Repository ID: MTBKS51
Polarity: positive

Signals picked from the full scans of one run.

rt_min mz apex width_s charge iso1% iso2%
16.57 632.595 1.1e2 6 - - -
16.57 549.507 1.0e2 3 - - -
16.57 698.602 9.1e1 9 - - -
16.57 593.573 8.7e1 4 - - -
16.57 523.490 8.7e1 8 - - -
16.57 660.632 7.6e1 8 - - -
16.58 554.555 1.0e2 5 - - -
16.58 583.496 9.2e1 8 - - -
16.58 475.398 8.7e1 3 - - -
16.58 478.425 8.1e1 3 - - -
16.58 425.373 7.7e1 6 - - -
16.58 408.365 7.2e1 8 - - -
16.58 677.478 6.8e1 5 - - -
16.58 663.483 6.8e1 5 1 46 -
16.58 697.594 5.7e1 7 - - -
16.58 102.092 5.1e1 6 - - -
16.59 562.521 1.2e2 7 - - -
16.59 626.530 1.2e2 6 - - -
16.59 544.481 7.3e1 5 - - -
16.59 512.513 6.2e1 4 - - -
16.59 382.336 5.0e1 4 - - -
16.59 713.605 4.3e1 4 - - -
16.60 735.471 1.1e2 5 - - -
16.60 366.319 9.2e1 12 - - -
16.60 520.484 9.1e1 7 - - -
16.60 537.514 8.8e1 5 - - -
16.60 493.440 7.8e1 5 - - -
16.60 597.503 6.7e1 3 - - -
16.60 313.237 6.7e1 26 - - -
16.60 533.373 6.5e1 16 - - -
16.60 669.574 5.7e1 5 - - -
16.60 291.252 4.9e1 5 - - -
16.60 370.334 3.9e1 6 - - -
16.61 565.538 1.1e2 6 - - -
16.61 452.404 1.0e2 11 - - -
16.61 627.536 9.0e1 10 - - -
16.61 598.526 8.4e1 5 - - -
16.61 429.324 7.7e1 10 - - -
16.61 623.536 7.6e1 4 - - -
16.61 426.400 5.3e1 6 - - -
16.61 395.349 4.5e1 4 - - -
16.62 559.475 1.0e2 17 - - -
16.62 585.491 8.3e1 11 - - -
16.62 687.595 7.7e1 5 - - -
16.62 405.317 4.3e1 4 - - -
16.62 681.532 4.1e1 8 - - -
16.62 458.366 4.0e1 3 - - -
16.62 791.605 3.9e1 4 - - -
16.62 637.651 3.9e1 3 - - -
16.62 542.431 1.1e2 5 - - -
16.62 603.535 9.3e1 3 - - -
16.62 443.341 9.2e1 7 - - -
16.62 380.330 9.1e1 5 - - -
16.62 464.413 8.8e1 10 - - -
16.62 546.495 8.5e1 4 - - -
16.62 460.377 6.0e1 4 - - -
16.62 385.297 5.3e1 5 - - -
16.62 706.542 4.9e1 5 - - -
16.62 704.535 4.8e1 8 - - -
16.63 534.490 1.1e2 3 - - -
16.63 591.544 1.1e2 8 - - -
16.63 506.461 1.1e2 19 - - -
16.63 596.617 8.7e1 4 - - -
16.63 492.441 8.6e1 10 - - -
16.63 504.445 7.8e1 8 - - -
16.63 678.664 6.8e1 10 - - -
16.63 471.369 6.0e1 5 - - -
16.63 742.613 4.8e1 4 - - -
16.64 582.496 1.2e2 11 - - -
16.64 622.621 1.1e2 14 - - -
16.64 615.505 1.1e2 5 - - -
16.64 673.568 8.0e1 4 - - -
16.64 381.319 6.4e1 13 - - -
16.64 553.442 6.1e1 7 - - -
16.64 678.678 5.4e1 4 - - -
16.64 409.357 5.1e1 11 - - -
16.64 618.469 4.5e1 5 - - -
16.65 563.514 1.2e2 11 - - -
16.65 744.600 1.1e2 4 - - -
16.65 632.605 1.1e2 6 - - -
16.65 583.507 1.1e2 7 - - -
16.65 684.588 9.8e1 5 - - -
16.65 619.589 8.1e1 3 - - -
16.65 676.649 7.8e1 6 - - -
16.65 540.548 7.4e1 9 - - -
16.65 503.434 7.1e1 4 - - -
16.65 367.313 6.3e1 4 - - -
16.65 354.293 6.2e1 3 - - -
16.65 511.500 4.7e1 4 - - -
16.65 398.370 4.2e1 5 - - -
16.65 365.282 3.6e1 4 - - -
16.66 450.407 1.1e2 11 - - -
16.66 601.511 1.1e2 6 - - -
16.66 557.460 1.1e2 8 - - -
16.66 530.442 1.0e2 11 - - -
16.66 599.507 9.3e1 11 - - -
16.66 636.640 8.9e1 8 - - -
16.66 597.496 7.6e1 2 - - -
16.66 442.358 6.7e1 4 - - -
16.66 666.689 4.4e1 6 - - -
16.66 791.590 3.5e1 9 - - -
16.67 556.448 1.2e2 9 - - -
16.67 495.451 9.2e1 16 - - -
16.67 451.400 8.7e1 4 - - -
16.67 518.459 8.2e1 8 - - -
16.67 466.425 7.9e1 7 - - -
16.67 644.492 6.6e1 4 - - -
16.67 476.423 6.3e1 3 - - -
16.67 421.352 6.3e1 11 - - -
16.67 712.609 5.8e1 6 - - -
16.67 471.362 5.5e1 8 - - -
16.67 621.613 5.5e1 3 - - -
16.67 668.603 5.0e1 3 - - -
16.67 402.296 4.9e1 6 - - -
16.67 369.313 4.8e1 8 - - -
16.67 483.471 4.6e1 7 - - -
16.68 461.380 8.5e1 19 - - -
16.68 629.534 7.1e1 5 - - -
16.68 515.434 6.8e1 5 - - -
16.68 660.527 6.5e1 4 - - -
16.68 611.514 6.0e1 4 - - -
16.68 472.382 4.2e1 5 - - -
16.68 215.131 3.7e1 6 - - -
16.68 583.596 3.6e1 4 - - -
16.68 481.431 1.2e2 9 - - -
16.68 463.399 1.1e2 8 - - -
16.68 521.471 1.0e2 6 - - -
16.68 397.336 8.7e1 10 - - -
16.68 490.417 7.9e1 3 - - -
16.68 559.487 7.5e1 4 - - -
16.68 567.557 7.1e1 5 - - -
16.68 595.585 7.1e1 5 - - -
16.68 453.413 7.0e1 7 - - -
16.68 705.530 6.8e1 4 - - -
16.68 367.306 6.2e1 5 - - -
16.68 837.613 4.9e1 10 - - -
16.69 261.150 1.1e2 3 - - -
16.69 477.412 1.0e2 23 - - -
16.69 479.428 9.3e1 4 - - -
16.69 560.509 9.1e1 4 - - -
16.69 532.472 8.0e1 3 - - -
16.69 685.558 5.3e1 4 - - -
16.69 500.416 4.5e1 4 - - -
16.69 113.133 4.1e1 3 - - -
16.69 696.632 4.1e1 3 - - -
16.69 765.532 3.4e1 4 - - -
16.70 422.352 1.2e2 3 - - -
16.70 626.536 1.0e2 7 - - -
16.70 449.385 8.9e1 5 - - -
16.70 751.494 8.8e1 5 - - -
16.70 519.461 8.8e1 3 - - -
16.70 663.481 6.5e1 5 - - -
16.70 512.512 6.4e1 9 - - -
16.70 597.506 6.3e1 3 - - -
16.70 641.538 6.3e1 3 - - -
16.70 420.364 5.5e1 9 - - -
16.70 352.303 3.6e1 6 - - -
16.70 383.324 3.6e1 4 - - -
16.70 708.507 3.4e1 7 - - -
16.71 542.440 1.1e2 11 - - -
16.71 459.357 9.1e1 5 - - -
16.71 574.529 8.3e1 4 - - -
16.71 372.322 7.5e1 4 - - -
16.71 726.634 5.3e1 5 - - -
16.71 291.253 4.9e1 11 - - -
16.71 652.682 4.3e1 3 - - -
16.71 569.595 4.1e1 4 - - -
16.71 556.578 4.0e1 8 - - -
16.72 549.504 1.1e2 3 - - -
16.72 783.581 1.0e2 4 - - -
16.72 530.454 9.7e1 5 - - -
16.72 453.407 7.7e1 9 - - -
16.72 707.494 6.0e1 6 - - -
16.72 434.374 5.5e1 7 - - -
16.72 789.607 3.5e1 8 - - -
16.73 561.421 5.1e1 5 - - -
16.73 705.515 4.8e1 3 - - -
16.73 355.297 4.7e1 7 - - -
16.73 555.576 4.6e1 4 - - -
16.73 102.093 4.5e1 5 - - -
16.73 382.332 4.3e1 5 - - -
16.73 634.617 1.0e2 7 - - -
16.73 473.370 9.5e1 12 - - -
16.73 488.399 6.9e1 3 - - -
16.73 514.430 6.4e1 4 - - -
16.73 377.302 4.7e1 5 - - -
16.74 568.578 1.0e2 4 - - -
16.74 449.377 9.6e1 7 - - -
16.74 510.498 9.3e1 10 - - -
16.74 640.583 8.2e1 5 - - -
16.74 577.545 8.0e1 5 - - -
16.74 745.597 5.6e1 12 - - -
16.74 924.265 4.7e1 6 - - -
16.74 412.383 4.5e1 9 - - -
16.75 648.627 1.0e2 3 - - -
16.75 465.404 9.1e1 5 - - -
16.75 546.491 8.7e1 8 - - -
16.75 517.442 8.5e1 5 - - -
16.75 518.465 8.0e1 7 - - -
16.75 502.422 6.9e1 4 - - -
